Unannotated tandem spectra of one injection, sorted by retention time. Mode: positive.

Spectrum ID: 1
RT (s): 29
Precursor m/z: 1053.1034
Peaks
132.101   12
182.084   5
922.012   100
923.013   16
924.014   14
$$$$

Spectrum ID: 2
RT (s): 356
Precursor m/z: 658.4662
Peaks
101.057   9
104.051   7
108.078   8
120.995   9
135.077   10
136.818   8
176.031   7
214.098   7
242.281   9
244.261   100
245.103   7
245.271   20
246.265   10
257.193   8
279.172   10
323.252   8
369.958   8
414.271   10
437.188   19
449.896   9
459.169   8
511.087   7
$$$$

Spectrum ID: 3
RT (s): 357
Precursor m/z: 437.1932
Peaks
84.054   5
84.079   6
95.095   6
102.089   6
109.097   6
121.102   4
123.113   9
135.006   5
145.044   5
162.052   4
164.924   5
181.081   5
185.081   5
237.988   5
243.106   5
266.875   5
293.167   4
303.118   7
327.228   4
375.118   6
388.280   5
437.193   100
$$$$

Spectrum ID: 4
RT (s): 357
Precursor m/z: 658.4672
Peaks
162.092   4
226.950   5
239.871   6
242.285   9
243.298   4
244.263   100
245.266   19
246.267   4
330.990   4
336.841   4
347.894   6
348.729   4
370.814   5
385.265   4
436.475   6
437.195   12
438.197   5
482.049   5
503.695   5
544.300   4
$$$$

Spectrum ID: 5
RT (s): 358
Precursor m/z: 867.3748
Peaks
123.119   11
161.046   14
201.996   15
205.093   15
340.878   10
361.865   11
375.769   10
383.122   11
398.971   10
408.920   14
437.189   50
438.225   13
451.546   10
453.168   100
454.172   44
455.171   31
455.284   10
459.049   10
730.595   10
802.888   10
807.801   10
864.219   10
$$$$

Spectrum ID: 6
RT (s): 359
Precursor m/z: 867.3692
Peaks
119.083   4
134.021   5
233.073   5
249.178   5
262.747   4
389.110   4
406.908   5
437.193   9
438.182   4
439.201   8
447.012   4
453.166   100
453.240   5
454.171   34
455.162   19
456.173   7
538.767   5
591.922   5
599.146   6
773.289   5
785.688   5
812.486   5
$$$$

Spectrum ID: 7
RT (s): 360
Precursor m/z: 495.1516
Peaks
80.948   10
90.976   13
105.067   9
119.080   7
123.114   12
157.135   6
175.025   9
217.981   9
268.922   11
285.173   9
287.187   10
303.118   11
311.053   7
381.202   8
382.916   8
390.901   7
406.103   8
437.193   100
438.192   14
438.253   10
439.199   9
459.254   8
$$$$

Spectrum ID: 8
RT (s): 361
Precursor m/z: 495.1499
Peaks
98.974   8
119.083   9
124.987   12
133.070   6
162.074   8
176.063   7
213.011   9
216.908   8
233.073   7
295.080   9
303.114   7
324.282   8
362.838   8
369.980   6
425.260   6
431.082   8
437.193   100
437.264   8
437.963   7
438.198   26
439.203   7
440.851   6
$$$$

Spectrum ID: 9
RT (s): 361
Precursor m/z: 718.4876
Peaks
135.119   10
136.124   9
193.031   9
202.109   12
203.006   9
205.196   9
213.090   10
215.117   8
264.891   9
304.088   7
304.150   8
304.285   100
304.323   8
305.292   18
306.293   8
306.954   10
308.230   8
427.933   11
430.280   8
437.192   41
438.186   13
627.446   8
$$$$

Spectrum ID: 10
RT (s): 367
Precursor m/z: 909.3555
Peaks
437.191   100
438.196   29
491.133   12
492.131   4
495.148   21
496.151   7
497.139   6
499.165   12
$$$$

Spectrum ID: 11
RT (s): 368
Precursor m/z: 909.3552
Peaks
119.080   5
228.876   4
355.282   5
437.193   100
437.306   4
438.196   27
439.197   9
491.132   5
491.222   4
495.150   20
496.151   12
497.148   5
499.158   15
675.023   4
$$$$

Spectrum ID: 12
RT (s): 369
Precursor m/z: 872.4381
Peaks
119.084   23
120.088   6
135.080   18
140.062   7
164.070   6
334.754   6
415.207   15
415.275   8
437.192   15
438.210   12
439.195   6
440.208   13
440.863   7
441.203   10
448.812   6
453.166   76
454.169   100
455.169   47
456.168   19
470.690   7
546.988   6
654.044   6
$$$$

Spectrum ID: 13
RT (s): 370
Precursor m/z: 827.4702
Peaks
133.002   13
162.044   10
184.074   25
185.081   11
204.101   15
240.845   12
252.272   13
258.965   13
289.023   12
344.005   11
387.959   11
412.211   11
432.977   10
437.193   100
437.250   18
437.710   13
438.198   60
439.187   11
551.555   15
562.199   11
750.519   13
766.511   10
$$$$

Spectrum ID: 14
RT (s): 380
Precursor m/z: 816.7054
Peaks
95.081   12
120.988   16
124.998   9
161.021   8
162.047   9
184.071   100
185.982   9
252.999   11
342.053   9
377.285   8
551.354   11
587.000   10
591.057   10
600.885   8
603.983   9
633.586   12
633.651   10
634.580   9
645.061   8
661.196   12
773.041   9
779.144   15
$$$$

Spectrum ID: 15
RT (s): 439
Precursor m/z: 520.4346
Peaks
145.001   10
149.019   10
164.934   8
181.968   9
184.073   44
203.114   8
208.122   8
227.142   9
242.283   100
242.824   9
243.288   19
244.935   9
245.084   9
246.059   7
264.100   7
301.145   21
322.317   8
331.283   7
341.356   9
346.225   8
367.050   7
463.289   6
$$$$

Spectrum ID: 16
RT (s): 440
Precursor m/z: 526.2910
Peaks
88.037   12
98.986   21
104.106   20
124.934   19
124.995   14
132.988   14
135.115   15
142.850   14
156.008   13
156.088   13
156.142   12
167.980   38
183.109   13
184.072   100
250.173   21
341.301   45
355.307   22
453.119   13
465.235   81
466.233   25
506.354   13
526.287   63
$$$$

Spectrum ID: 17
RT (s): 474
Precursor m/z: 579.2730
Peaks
82.072   13
95.083   14
119.083   13
120.089   12
181.095   15
182.964   10
184.071   13
200.952   13
201.124   13
260.131   12
273.026   14
275.168   12
287.151   15
294.210   12
343.224   10
445.195   11
463.178   10
501.365   12
501.396   11
561.285   13
561.318   13
579.275   100
$$$$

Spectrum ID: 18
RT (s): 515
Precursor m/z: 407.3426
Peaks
45.929   7
89.056   6
104.102   5
133.087   6
137.133   5
151.096   14
183.909   8
184.075   36
194.815   6
197.225   6
216.803   6
241.198   6
255.005   6
263.254   7
264.267   13
265.269   10
266.279   8
290.167   6
324.326   6
353.356   7
399.004   8
407.340   100
$$$$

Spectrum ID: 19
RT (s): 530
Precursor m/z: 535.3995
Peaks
56.893   16
89.058   18
115.073   15
132.072   16
133.086   32
134.851   16
135.105   14
139.142   17
145.059   14
155.093   16
165.085   15
173.025   15
177.109   26
218.927   15
221.139   17
243.143   17
299.300   16
313.315   16
353.221   18
397.366   100
398.371   17
493.181   17
$$$$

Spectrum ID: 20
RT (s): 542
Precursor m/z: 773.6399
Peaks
109.097   5
120.986   8
125.002   5
146.983   12
180.141   5
184.073   100
185.074   17
252.270   5
264.268   10
265.273   7
337.211   5
443.197   5
574.555   7
575.554   7
592.566   6
629.549   6
630.569   9
633.538   6
633.585   9
712.522   6
756.523   6
771.590   7
$$$$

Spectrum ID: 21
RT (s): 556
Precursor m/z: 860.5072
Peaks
86.093   14
100.995   14
133.087   14
171.860   15
184.074   100
233.225   18
239.238   13
258.102   14
265.996   17
283.021   17
283.055   14
305.981   21
386.187   16
478.312   13
577.504   15
603.532   18
651.556   16
741.577   14
765.538   15
782.575   17
799.501   23
828.430   13
$$$$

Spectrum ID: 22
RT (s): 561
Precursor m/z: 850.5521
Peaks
117.087   13
134.999   14
146.980   15
184.072   100
185.074   15
229.991   15
262.178   14
283.995   38
335.282   18
506.211   14
577.521   26
599.502   17
653.487   16
661.615   24
662.620   17
668.584   16
723.490   19
782.570   46
783.565   22
789.531   25
792.565   19
794.603   22
$$$$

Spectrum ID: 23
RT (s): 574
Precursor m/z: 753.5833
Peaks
87.044   15
117.090   34
117.949   14
118.090   14
175.129   61
184.071   100
186.127   26
215.144   32
233.176   24
244.167   15
267.295   15
291.213   19
305.160   14
399.222   16
571.514   21
573.486   15
582.372   15
695.515   27
697.478   36
698.494   17
744.259   14
753.587   55
$$$$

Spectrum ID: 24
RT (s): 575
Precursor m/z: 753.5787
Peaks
86.102   11
117.089   19
123.081   9
146.980   62
175.132   16
184.072   100
200.125   11
222.145   10
233.167   17
339.285   10
365.273   13
407.298   10
500.317   9
551.496   17
571.475   12
573.483   20
694.516   12
695.464   10
695.498   10
696.527   11
697.477   26
698.485   10
$$$$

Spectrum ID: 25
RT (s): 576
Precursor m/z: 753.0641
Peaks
117.092   50
175.133   31
176.145   25
184.073   74
186.122   68
215.140   43
233.175   96
262.751   24
265.154   24
291.217   47
335.727   22
353.258   24
466.341   22
573.488   41
607.845   22
611.542   29
676.585   23
694.512   60
695.451   43
697.476   100
698.497   25
751.549   22
$$$$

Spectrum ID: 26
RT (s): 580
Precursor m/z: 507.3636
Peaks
86.095   18
132.098   22
133.081   14
172.116   15
173.116   12
177.117   14
182.056   16
190.085   15
195.101   12
201.141   14
228.002   17
229.143   12
254.243   24
283.169   13
317.287   13
371.163   16
419.211   13
464.338   17
465.392   14
500.737   12
505.531   16
507.367   100
$$$$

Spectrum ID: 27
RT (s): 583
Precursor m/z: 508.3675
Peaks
85.102   38
86.102   38
89.056   100
102.064   83
117.059   37
124.080   39
133.086   85
134.086   74
135.101   36
144.077   41
153.082   36
155.111   39
166.085   40
177.111   44
232.132   40
283.172   54
381.330   36
415.390   37
471.325   43
491.351   36
506.403   38
508.369   69
$$$$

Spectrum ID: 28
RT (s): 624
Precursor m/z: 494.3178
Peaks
149.143   20
165.126   18
177.007   18
184.074   20
188.065   16
201.099   21
233.228   17
238.105   18
253.043   92
278.788   16
285.103   16
309.105   85
309.146   21
318.792   23
324.230   15
363.180   16
365.169   100
366.177   21
383.174   19
405.328   42
434.324   17
455.362   17
$$$$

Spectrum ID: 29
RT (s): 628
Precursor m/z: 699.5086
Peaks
87.042   10
119.091   22
133.082   10
159.817   12
175.130   10
184.072   100
206.142   10
255.163   11
267.158   11
271.114   11
280.233   10
287.181   11
291.214   15
385.293   16
389.287   17
519.362   10
633.511   10
679.659   10
685.561   14
696.600   10
696.641   12
697.614   11
$$$$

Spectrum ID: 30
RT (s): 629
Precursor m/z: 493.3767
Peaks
105.066   16
135.115   12
182.083   14
184.887   20
190.019   16
210.080   18
245.143   15
253.037   23
272.290   12
279.109   12
309.106   23
310.135   15
311.106   14
336.360   12
354.335   12
397.377   13
405.322   100
406.332   17
421.234   14
433.323   52
434.320   21
451.336   38
$$$$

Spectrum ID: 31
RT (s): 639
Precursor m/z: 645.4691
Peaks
89.054   18
99.114   15
109.097   13
109.118   19
114.133   14
205.106   13
238.144   12
257.257   13
259.206   14
264.271   24
295.214   21
297.290   14
313.210   13
335.213   14
336.215   18
386.133   14
507.391   20
508.418   12
534.408   13
572.760   14
624.573   14
645.468   100
$$$$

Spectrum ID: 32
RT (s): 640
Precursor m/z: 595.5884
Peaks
99.047   12
107.086   11
184.892   14
195.151   11
226.240   11
229.121   12
254.277   13
265.277   14
282.280   18
295.224   12
309.325   30
310.310   100
311.312   23
313.200   11
327.334   37
341.370   11
355.361   12
371.225   11
377.328   14
471.326   16
579.478   12
593.555   16
$$$$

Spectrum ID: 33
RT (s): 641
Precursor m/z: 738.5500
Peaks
120.966   3
146.978   3
164.008   6
184.071   24
185.072   7
201.116   3
203.128   3
222.116   4
288.257   3
313.263   3
313.292   4
343.081   3
461.461   5
478.570   3
576.506   3
599.503   6
599.572   3
600.498   5
735.442   4
735.493   3
735.565   4
738.549   100
$$$$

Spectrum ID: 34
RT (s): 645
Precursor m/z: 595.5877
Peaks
107.045   12
133.084   14
134.091   12
143.042   14
177.110   14
256.183   17
280.256   11
282.308   12
293.144   13
309.321   23
310.308   100
311.309   24
323.188   13
327.336   43
336.302   13
355.207   13
358.365   12
402.362   11
408.406   16
467.380   15
493.566   13
576.548   12
$$$$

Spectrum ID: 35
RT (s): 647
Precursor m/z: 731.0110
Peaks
87.043   15
99.079   14
107.076   14
117.092   12
118.111   17
145.087   13
157.124   42
184.072   100
195.145   19
199.089   14
206.141   14
215.164   23
233.189   14
234.184   14
235.156   17
261.172   12
390.302   16
591.526   18
592.503   14
615.493   14
617.614   13
728.563   23
$$$$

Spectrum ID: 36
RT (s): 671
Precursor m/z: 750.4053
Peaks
87.044   5
97.104   5
117.091   7
131.087   5
175.140   5
184.074   23
207.105   5
253.069   9
267.275   5
570.530   6
577.326   4
697.352   4
709.376   100
709.469   4
709.525   5
710.385   50
711.380   54
712.375   15
713.383   6
747.483   5
748.500   4
750.405   4
$$$$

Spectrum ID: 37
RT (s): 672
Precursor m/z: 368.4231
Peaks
95.083   9
99.081   9
130.163   6
150.132   5
152.112   6
158.016   7
176.063   5
212.104   7
233.127   9
243.168   6
297.112   7
301.100   7
307.149   6
312.328   8
312.380   6
324.326   27
325.149   8
325.325   13
327.178   9
361.964   7
366.125   10
368.423   100
$$$$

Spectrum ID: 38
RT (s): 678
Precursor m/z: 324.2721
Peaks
90.975   9
99.012   8
112.020   12
126.032   10
131.060   8
141.050   7
153.050   15
154.070   9
177.059   10
187.033   11
196.129   12
198.089   12
206.966   7
210.126   6
219.110   10
224.064   12
277.151   9
286.989   7
289.213   7
321.141   12
324.270   100
$$$$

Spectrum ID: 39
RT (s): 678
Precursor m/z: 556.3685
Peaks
87.045   69
88.072   66
100.118   68
102.091   56
133.082   73
149.133   73
189.122   64
205.102   59
211.116   57
225.184   52
253.794   62
254.199   70
256.235   65
264.258   55
265.144   63
283.170   64
283.264   100
284.312   57
320.293   62
496.251   59
554.574   93
554.862   72
$$$$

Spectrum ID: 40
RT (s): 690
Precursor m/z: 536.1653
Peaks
147.062   22
149.045   23
221.085   11
239.089   13
262.251   12
264.277   16
281.050   40
281.292   17
282.278   100
283.040   10
283.279   19
299.061   45
299.303   15
300.059   13
301.060   14
302.058   10
326.966   11
328.961   11
344.977   21
345.974   11
359.027   10
415.037   17
$$$$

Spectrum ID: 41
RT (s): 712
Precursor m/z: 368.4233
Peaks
93.066   8
97.104   12
98.035   9
105.077   8
111.110   11
117.070   10
124.111   8
133.098   10
149.026   14
158.959   8
164.093   8
174.104   8
192.182   12
200.195   8
211.081   9
213.107   10
266.168   9
281.046   14
324.324   19
325.365   9
342.050   9
368.422   100
$$$$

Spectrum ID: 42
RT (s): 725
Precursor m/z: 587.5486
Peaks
90.981   10
141.093   14
152.118   12
173.133   12
181.023   11
227.206   11
239.036   13
282.282   11
304.305   11
347.018   16
351.003   11
376.249   14
428.255   12
435.308   11
453.414   11
498.496   12
512.499   11
532.395   11
538.536   12
566.493   14
584.624   11
587.552   100
$$$$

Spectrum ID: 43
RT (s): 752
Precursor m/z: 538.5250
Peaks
95.085   15
137.130   11
175.015   12
183.085   10
252.265   31
253.920   10
256.264   9
264.267   94
281.297   37
281.336   10
282.279   100
282.334   10
283.281   39
298.282   11
299.310   21
304.980   12
451.508   10
482.530   10
483.460   12
519.536   13
536.484   11
536.620   16
$$$$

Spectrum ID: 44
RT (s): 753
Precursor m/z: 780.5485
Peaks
87.038   14
115.077   14
131.080   12
184.075   12
200.116   15
216.918   13
233.173   14
258.166   13
298.975   11
320.226   16
371.771   16
377.243   15
377.848   12
423.020   12
452.323   14
481.398   17
493.343   12
503.096   14
562.971   12
598.514   12
723.484   32
780.539   100
$$$$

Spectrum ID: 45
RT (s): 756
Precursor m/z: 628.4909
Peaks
101.096   8
111.112   8
115.108   7
147.111   7
208.022   7
223.065   7
239.238   9
313.276   12
314.276   8
352.953   7
355.279   7
359.025   7
401.670   7
452.380   13
513.366   8
520.507   8
560.501   100
561.502   33
562.502   9
575.562   8
604.268   7
626.314   7
$$$$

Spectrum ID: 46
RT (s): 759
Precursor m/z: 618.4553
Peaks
80.945   11
107.100   14
158.956   10
159.112   17
162.997   14
264.264   11
282.270   13
283.260   20
303.055   13
312.844   13
352.160   14
466.241   16
475.286   14
479.272   11
560.499   100
560.555   26
560.585   13
561.506   42
562.506   11
573.356   17
612.154   11
615.584   20
$$$$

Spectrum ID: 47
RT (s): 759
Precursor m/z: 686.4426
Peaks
87.045   11
115.071   10
133.089   10
134.976   11
148.985   9
149.082   9
161.081   11
216.920   10
221.109   11
251.174   11
266.154   11
317.180   10
349.780   10
415.223   10
494.528   11
534.315   10
558.730   10
560.498   100
561.502   89
562.498   25
572.506   14
684.592   12
$$$$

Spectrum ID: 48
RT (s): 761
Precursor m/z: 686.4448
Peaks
85.101   11
133.086   10
148.089   13
148.953   11
157.120   19
223.091   13
257.161   12
354.967   13
414.855   11
415.243   12
416.342   9
483.425   10
487.279   13
497.269   9
543.846   10
560.499   100
560.574   28
561.506   34
561.547   26
562.507   13
619.523   18
684.598   15
$$$$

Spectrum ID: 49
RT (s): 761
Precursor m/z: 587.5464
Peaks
101.059   9
138.823   7
190.927   9
226.953   9
244.969   9
264.266   9
265.144   8
265.264   9
306.697   10
328.293   8
347.153   9
350.368   9
353.220   9
374.329   7
375.253   10
385.199   9
515.529   9
584.604   11
585.258   7
585.508   9
585.542   7
587.546   100
$$$$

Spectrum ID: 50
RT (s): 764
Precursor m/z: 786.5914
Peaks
87.044   10
146.982   9
164.014   9
175.131   8
184.072   100
185.076   11
203.125   8
227.126   9
368.766   8
382.921   8
485.386   9
560.496   21
561.504   10
578.478   8
599.492   9
601.505   8
619.526   16
649.492   8
656.569   8
723.483   10
724.486   12
783.582   10
$$$$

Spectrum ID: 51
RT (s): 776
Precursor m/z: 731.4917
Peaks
87.043   17
87.060   10
103.070   8
174.150   8
184.072   45
226.947   15
260.202   7
268.046   9
324.218   8
552.363   7
560.497   20
589.584   8
591.526   10
593.597   8
603.537   9
619.517   9
661.524   8
685.420   13
686.441   100
687.438   45
687.553   14
688.447   19
$$$$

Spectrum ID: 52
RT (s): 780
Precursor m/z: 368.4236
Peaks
80.925   11
86.095   11
130.061   12
176.061   10
213.218   7
215.063   12
250.213   7
324.326   21
325.327   12
337.179   11
368.423   100
$$$$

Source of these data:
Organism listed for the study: Homo sapiens
MS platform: maXis
Preparation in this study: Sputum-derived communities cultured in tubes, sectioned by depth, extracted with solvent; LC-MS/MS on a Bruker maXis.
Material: sputum culture section
Data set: 3D WinCF Tubes
Tags: cystic fibrosis
